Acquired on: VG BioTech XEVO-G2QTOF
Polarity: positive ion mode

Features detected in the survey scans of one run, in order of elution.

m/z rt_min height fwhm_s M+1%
613.394 11.06 4.4e2 1 -
394.355 11.06 4.3e2 4 -
199.181 11.06 4.1e2 1 -
378.353 11.06 4.0e2 1 -
702.536 11.06 3.8e2 2 51
136.023 11.06 3.3e2 2 -
300.291 11.07 3.5e2 1 -
655.281 11.07 7.8e2 1 48
555.463 11.07 4.5e2 2 -
439.380 11.07 4.3e2 0 -
653.261 11.07 4.2e2 1 -
133.086 11.07 3.7e2 2 -
397.235 11.07 3.5e2 1 -
382.316 11.08 5.2e2 4 -
378.361 11.08 5.0e2 1 -
452.402 11.08 4.5e2 1 -
103.132 11.08 3.8e2 2 -
151.099 11.08 3.6e2 1 -
383.250 11.08 3.4e2 1 -
113.109 11.08 7.3e2 1 -
341.215 11.08 5.4e2 3 -
130.160 11.08 3.6e2 4 -
188.959 11.08 5.7e2 2 -
422.359 11.08 6.2e2 1 -
378.334 11.08 5.5e2 2 -
142.098 11.08 5.2e2 3 -
85.078 11.08 3.4e2 1 -
289.181 11.09 5.3e2 2 -
361.239 11.09 6.7e2 2 37
482.374 11.09 3.5e2 2 -
642.513 11.09 3.4e2 2 -
378.356 11.09 5.9e2 2 -
452.394 11.09 5.7e2 3 -
406.296 11.09 5.4e2 2 -
658.517 11.09 4.9e2 2 -
661.418 11.09 5.3e2 2 -
382.323 11.09 4.1e2 1 -
617.410 11.10 5.2e2 1 -
598.493 11.10 6.8e2 2 -
702.537 11.10 3.4e2 1 -
